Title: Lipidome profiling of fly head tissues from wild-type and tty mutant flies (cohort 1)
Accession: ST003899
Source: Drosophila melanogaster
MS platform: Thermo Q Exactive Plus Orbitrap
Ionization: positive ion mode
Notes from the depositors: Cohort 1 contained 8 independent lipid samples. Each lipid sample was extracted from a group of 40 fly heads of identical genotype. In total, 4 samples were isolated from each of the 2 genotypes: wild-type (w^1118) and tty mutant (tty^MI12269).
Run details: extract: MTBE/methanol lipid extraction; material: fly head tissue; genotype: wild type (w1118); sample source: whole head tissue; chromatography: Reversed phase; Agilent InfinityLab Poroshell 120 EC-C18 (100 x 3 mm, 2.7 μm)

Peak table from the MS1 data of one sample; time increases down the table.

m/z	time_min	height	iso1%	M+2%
788.552	11.54	7.6e4	-	-
822.513	11.55	1.3e5	49	-
313.180	11.55	1.0e5	-	-
502.410	11.55	8.7e4	31	-
369.243	11.55	8.6e4	-	-
538.145	11.55	7.8e4	41	-
648.460	11.56	1.7e5	-	-
339.326	11.56	1.0e5	-	-
363.228	11.56	6.2e4	-	-
877.484	11.57	3.7e5	47	15
855.502	11.57	2.4e5	-	-
381.231	11.57	6.0e4	-	-
554.342	11.57	5.2e4	50	-
827.469	11.57	5.2e4	-	-
327.227	11.58	3.0e5	22	-
899.466	11.58	8.3e4	58	-
327.174	11.58	5.8e4	-	-
588.447	11.59	1.4e5	-	-
352.290	11.59	7.8e4	-	-
351.287	11.61	4.0e5	-	-
596.476	11.61	1.4e5	-	-
856.506	11.61	1.3e5	-	-
805.486	11.61	6.6e4	-	-
608.429	11.62	1.4e5	43	-
649.463	11.62	6.8e4	-	-
356.280	11.64	4.9e5	-	-
312.298	11.65	2.8e5	13	-
342.337	11.65	9.6e4	-	-
331.321	11.65	5.7e4	-	-
736.536	11.65	5.4e4	-	-
398.399	11.65	5.0e4	-	-
358.308	11.66	3.8e5	-	-
353.341	11.66	2.8e5	26	-
730.465	11.66	1.4e5	47	-
453.373	11.66	6.3e4	-	-
381.384	11.66	2.5e5	-	-
315.229	11.66	1.3e5	21	-
357.283	11.66	1.1e5	-	-
436.400	11.66	1.1e5	-	-
510.452	11.66	8.0e4	31	-
561.536	11.66	7.9e4	-	-
312.183	11.66	7.3e4	-	-
545.457	11.66	7.3e4	-	-
441.355	11.66	7.3e4	-	-
367.368	11.66	5.8e4	-	-
798.512	11.67	3.9e5	-	-
357.300	11.67	1.1e5	-	-
419.373	11.67	7.8e4	-	-
606.413	11.67	6.4e4	-	-
784.493	11.67	5.7e4	-	-
595.472	11.68	3.2e5	-	-
545.398	11.68	3.0e5	34	-
824.947	11.68	8.1e4	24	-
415.335	11.68	7.9e4	34	-
450.407	11.68	5.3e4	-	-
846.427	11.68	5.0e4	69	-
824.445	11.69	5.0e5	51	12
311.179	11.69	2.7e5	-	-
319.300	11.69	1.5e5	19	-
818.438	11.69	1.3e5	-	-
850.535	11.69	1.0e5	-	-
382.387	11.69	6.5e4	-	-
799.516	11.70	1.7e5	-	-
567.380	11.70	1.4e5	36	-
328.206	11.70	7.8e4	-	-
783.490	11.71	3.4e5	-	-
831.502	11.71	2.2e5	-	-
497.380	11.71	1.9e5	-	-
572.476	11.71	1.3e5	-	-
518.358	11.71	1.0e5	32	-
805.471	11.71	7.5e4	-	-
337.346	11.73	7.7e4	-	-
469.444	11.74	3.5e5	-	-
853.484	11.74	2.6e5	-	-
372.257	11.74	1.6e5	-	-
414.430	11.74	1.6e5	27	-
354.337	11.74	1.2e5	-	-
810.549	11.74	1.0e5	-	-
422.326	11.75	1.9e5	-	-
480.396	11.75	1.7e5	-	-
379.282	11.75	5.3e4	-	-
429.240	11.76	1.1e5	-	-
400.378	11.76	7.3e4	-	-
634.444	11.76	6.1e4	-	-
464.373	11.77	4.4e5	33	-
559.520	11.77	2.4e5	-	-
450.358	11.77	1.3e5	-	-
832.505	11.77	1.2e5	-	-
854.487	11.77	1.2e5	-	-
751.566	11.77	7.6e4	-	-
819.441	11.77	7.4e4	-	-
620.492	11.77	5.8e4	-	-
522.460	11.78	1.8e5	-	-
779.467	11.78	7.5e4	-	-
415.273	11.78	5.2e4	-	-
773.481	11.78	5.1e4	-	-
571.472	11.78	3.1e5	-	-
783.574	11.78	8.7e4	-	-
470.448	11.78	5.3e4	-	-
449.337	11.78	5.2e4	-	-
383.315	11.79	1.7e5	-	-
750.563	11.79	1.6e5	-	-
778.463	11.80	1.7e5	-	-
851.465	11.80	1.5e5	51	-
603.450	11.80	9.5e4	36	-
423.308	11.80	8.6e4	-	-
465.243	11.80	8.5e4	48	-
521.457	11.81	4.9e5	-	-
710.497	11.81	2.3e5	-	-
359.315	11.81	2.2e5	-	-
560.523	11.81	1.1e5	-	-
760.513	11.82	1.7e5	48	-
430.389	11.82	1.4e5	36	-
324.326	11.82	1.3e5	-	-
409.271	11.82	1.2e5	-	-
706.465	11.82	9.9e4	65	-
827.538	11.82	9.1e4	-	-
447.232	11.82	8.6e4	-	-
763.606	11.82	8.6e4	-	-
704.531	11.82	7.6e4	-	-
375.289	11.82	6.5e4	-	-
402.358	11.83	3.3e5	-	-
547.520	11.83	3.1e5	-	-
460.427	11.83	1.3e5	-	-
307.299	11.83	6.1e4	-	-
418.353	11.84	1.4e5	-	-
826.535	11.85	4.3e5	-	-
444.405	11.85	4.3e5	33	-
549.479	11.85	1.9e5	-	-
431.237	11.85	1.3e5	39	-
711.500	11.85	1.1e5	-	-
810.489	11.85	8.9e4	55	-
343.321	11.85	7.7e4	-	-
715.452	11.85	7.7e4	-	-
360.347	11.85	7.3e4	-	-
845.458	11.85	7.2e4	-	-
702.515	11.85	5.0e4	-	-
419.237	11.85	1.1e5	42	-
397.346	11.85	1.1e5	41	-
418.380	11.85	8.1e4	-	-
788.507	11.86	1.8e5	45	-
365.341	11.86	1.2e5	29	-
548.523	11.86	1.2e5	-	-
374.363	11.86	9.2e4	-	-
403.361	11.86	8.3e4	-	-
901.481	11.87	2.5e5	48	18
675.479	11.87	1.2e5	-	-
693.470	11.87	7.5e4	-	-
888.559	11.87	5.1e4	-	-
838.523	11.88	2.6e5	-	-
895.474	11.88	1.5e5	-	-
902.575	11.88	9.3e4	59	-
392.264	11.88	8.2e4	-	-
369.373	11.88	8.0e4	-	-
878.556	11.88	7.5e4	-	-
346.295	11.88	5.3e4	-	-
839.526	11.91	1.4e5	-	-
744.481	11.91	6.0e4	52	-
554.442	11.91	5.8e4	-	-
754.463	11.91	5.2e4	-	-
327.289	11.91	2.1e5	-	-
896.477	11.91	8.0e4	-	-
678.470	11.91	6.7e4	-	-
353.305	11.91	5.4e4	-	-
344.316	11.91	5.3e4	-	-
753.532	11.91	4.9e4	-	-
674.475	11.92	2.8e5	-	-
860.505	11.92	1.6e5	-	-
363.228	11.92	6.9e4	-	-
660.504	11.93	6.7e4	-	-
737.516	11.96	4.9e5	21	-
719.486	11.96	2.5e5	-	-
820.454	11.96	2.0e5	47	-
731.550	11.96	1.7e5	-	-
716.531	11.96	1.2e5	-	-
861.508	11.96	9.8e4	-	-
611.448	11.96	7.2e4	-	-
450.333	11.96	6.8e4	-	-
973.476	11.96	5.8e4	-	-
484.472	11.96	5.1e4	-	-
732.481	11.97	5.0e5	46	12
445.331	11.97	3.5e5	-	-
741.468	11.97	2.6e5	52	-
359.294	11.97	1.6e5	-	-
786.508	11.97	1.4e5	-	-
721.521	11.97	1.0e5	-	-
806.499	11.97	9.9e4	-	-
718.501	11.98	1.0e5	-	-
672.457	11.98	9.5e4	41	-
883.617	11.98	8.4e4	-	-
495.441	11.98	1.1e5	-	-
795.501	11.98	5.7e4	-	-
357.283	11.98	4.9e4	-	-
720.517	11.99	1.9e5	-	-
393.315	11.99	8.1e4	-	-
720.491	12.00	9.7e4	48	-
752.528	12.00	8.7e4	-	-
653.485	12.00	7.0e4	-	-
764.544	12.00	6.7e4	-	-
730.502	12.00	6.6e4	-	-
717.534	12.00	6.3e4	-	-
730.546	12.01	3.9e5	-	-
700.491	12.01	3.7e5	-	-
390.394	12.01	2.1e5	-	-
610.445	12.01	1.9e5	-	-
827.464	12.01	1.2e5	32	-
535.472	12.01	1.0e5	41	-
554.193	12.01	9.9e4	-	-
376.378	12.01	8.6e4	-	-
328.293	12.01	5.7e4	-	-
383.292	12.01	5.5e4	-	-
710.475	12.01	5.4e4	-	-
740.522	12.01	5.2e4	-	-
405.300	12.02	3.2e5	-	-
446.335	12.02	1.4e5	-	-
498.452	12.02	5.1e4	-	-
411.383	12.03	1.6e5	29	-
788.534	12.03	8.4e4	-	-
473.318	12.03	5.6e4	-	-
605.465	12.04	3.7e5	39	-
826.460	12.04	2.7e5	-	-
614.463	12.04	9.4e4	-	-
388.359	12.04	7.7e4	-	-
803.938	12.04	7.3e4	-	-
660.460	12.04	6.8e4	-	-
352.306	12.04	5.3e4	-	-
770.533	12.04	5.3e4	-	-
391.397	12.04	4.9e4	-	-
367.318	12.04	5.5e5	25	-
312.326	12.04	5.0e5	25	-
552.197	12.04	3.4e5	44	-
791.483	12.04	1.5e5	42	-
373.274	12.04	1.2e5	-	-
769.502	12.04	1.2e5	-	-
446.384	12.04	9.9e4	-	-
869.601	12.04	5.5e4	-	-
871.473	12.05	8.2e4	-	-
878.485	12.05	6.4e4	-	-
327.326	12.05	6.1e4	-	-
402.227	12.05	5.7e4	-	-
464.349	12.05	5.5e4	-	-
496.444	12.05	5.1e4	-	-
836.505	12.06	1.5e5	51	-
416.243	12.06	6.4e4	-	-
535.300	12.06	5.8e4	-	-
787.531	12.07	2.7e5	-	-
701.494	12.07	1.5e5	-	-
370.368	12.07	1.4e5	39	-
402.394	12.07	1.4e5	-	-
374.399	12.07	8.8e4	-	-
332.228	12.07	6.4e4	-	-
821.517	12.08	1.2e5	-	-
386.272	12.08	1.1e5	-	-
568.421	12.08	8.1e4	-	-
877.481	12.08	7.9e4	-	-
746.501	12.08	6.4e4	-	-
800.528	12.09	1.6e5	-	-
664.518	12.09	1.2e5	-	-
682.670	12.09	8.2e4	-	-
853.553	12.10	1.5e5	-	-
770.496	12.10	9.8e4	47	-
630.410	12.10	7.3e4	-	-
647.491	12.10	9.2e4	-	-
446.250	12.10	7.5e4	-	-
822.521	12.10	6.4e4	-	-
843.499	12.10	6.0e4	-	-
388.378	12.11	4.9e5	27	-
814.523	12.11	3.5e5	51	-
767.483	12.11	2.9e5	-	-
705.489	12.11	7.7e4	-	-
836.527	12.11	7.5e4	-	-
610.404	12.11	6.3e4	-	-
756.562	12.11	5.6e4	-	-
411.431	12.12	2.8e5	-	-
746.504	12.12	1.4e5	-	-
589.948	12.12	6.7e4	-	-
412.415	12.12	6.0e4	-	-
403.397	12.12	5.4e4	-	-
371.352	12.13	3.7e5	26	-
838.544	12.13	2.6e5	-	-
426.450	12.13	1.5e5	-	-
686.475	12.13	1.4e5	53	-
636.460	12.13	1.2e5	-	-
494.566	12.13	1.2e5	-	-
543.435	12.13	9.8e4	-	-
439.462	12.13	8.1e4	-	-
338.146	12.13	7.5e4	-	-
435.315	12.13	6.8e4	-	-
363.227	12.13	6.2e4	-	-
398.374	12.13	5.5e4	-	-
526.410	12.13	5.1e4	-	-
768.486	12.14	1.2e5	-	-
801.530	12.14	1.2e5	-	-
562.491	12.14	1.0e5	-	-
442.327	12.14	9.7e4	-	-
704.653	12.14	7.7e4	60	-
454.462	12.14	5.6e4	-	-
576.497	12.15	6.1e4	-	-
425.446	12.16	4.7e5	-	-
322.318	12.16	3.7e5	12	-
303.304	12.16	2.4e5	-	-
842.545	12.16	1.6e5	-	-
406.303	12.16	9.4e4	-	-
730.632	12.16	7.6e4	-	-
699.560	12.16	7.2e4	-	-
454.425	12.16	6.5e4	-	-
850.251	12.16	5.6e4	-	-
747.536	12.17	2.9e5	-	-
568.357	12.17	2.6e5	-	-
397.415	12.17	2.1e5	38	-
561.488	12.17	1.8e5	-	-
541.330	12.17	1.4e5	-	-
518.442	12.17	1.3e5	-	-
451.426	12.17	1.2e5	-	-
839.547	12.17	1.2e5	-	-
612.163	12.17	9.5e4	-	-
412.434	12.17	9.0e4	-	-
460.436	12.17	8.4e4	-	-
399.178	12.17	8.3e4	-	-
761.544	12.17	6.8e4	-	-
863.545	12.17	6.6e4	-	-
613.163	12.17	6.5e4	-	-
649.660	12.17	5.9e4	-	-
495.569	12.17	5.8e4	-	-
680.488	12.17	5.3e4	-	-
760.503	12.17	5.0e5	-	-
523.472	12.17	3.4e5	-	-
904.591	12.17	1.6e5	54	-
903.497	12.17	1.0e5	67	-
637.463	12.17	6.4e4	-	-
375.305	12.17	5.7e4	-	-
562.408	12.17	5.3e4	-	-
464.431	12.17	5.0e4	-	-
370.387	12.18	3.2e5	21	-
860.634	12.18	2.9e5	68	30
362.330	12.18	2.5e5	-	-
393.334	12.18	1.7e5	-	-
317.245	12.18	1.5e5	-	-
805.937	12.18	1.4e5	-	-
698.556	12.18	1.2e5	-	-
372.347	12.18	7.6e4	-	-
306.264	12.18	7.5e4	-	-
679.690	12.18	6.8e4	-	-
708.481	12.18	6.7e4	-	-
672.457	12.18	6.4e4	-	-
574.539	12.18	6.4e4	-	-
662.645	12.18	5.9e4	-	-
744.517	12.19	5.6e5	-	-
385.406	12.19	1.9e5	-	-
890.575	12.19	8.8e4	-	-
779.526	12.19	6.6e4	-	-
764.534	12.20	2.0e5	-	-
396.395	12.20	1.5e5	-	-
786.491	12.20	1.3e5	56	-
569.361	12.20	1.1e5	-	-
748.539	12.20	1.0e5	-	-
389.418	12.20	1.0e5	-	-
456.405	12.20	1.0e5	-	-
700.536	12.20	8.7e4	-	-
545.282	12.20	8.7e4	-	-
898.492	12.20	8.5e4	-	-
858.568	12.20	7.3e4	-	-
658.445	12.20	7.2e4	-	-
414.269	12.20	6.2e4	-	-
395.388	12.20	6.1e4	-	-
304.300	12.20	5.5e4	-	-
376.297	12.21	4.6e5	26	9
745.501	12.21	3.6e5	35	-
806.439	12.21	1.3e5	60	-
787.926	12.21	1.1e5	92	-
342.308	12.21	8.1e4	-	-
750.600	12.21	7.7e4	-	-
790.523	12.22	4.0e5	-	-
341.351	12.22	2.9e5	-	-
712.512	12.22	1.8e5	37	-
780.671	12.22	1.4e5	-	-
704.486	12.22	1.3e5	-	-
761.506	12.22	1.1e5	-	-
338.142	12.22	9.2e4	-	-
756.517	12.22	9.2e4	-	-
368.264	12.22	7.7e4	-	-
437.446	12.22	7.4e4	-	-
338.274	12.22	7.4e4	-	-
484.472	12.22	6.4e4	-	-
433.335	12.22	6.4e4	-	-
708.686	12.22	6.2e4	-	-
338.409	12.22	6.1e4	-	-
960.653	12.22	5.9e4	-	-
745.941	12.22	5.9e4	-	-
354.285	12.22	5.4e4	-	-
388.415	12.23	2.8e5	-	-
862.520	12.23	2.7e5	52	17
862.542	12.23	2.6e5	-	-
384.383	12.23	1.8e5	-	-
699.476	12.23	1.6e5	-	-
524.475	12.23	1.2e5	-	-
778.523	12.23	1.1e5	-	-
489.398	12.23	8.9e4	-	-
808.515	12.23	6.3e4	-	-
788.929	12.23	6.3e4	-	-
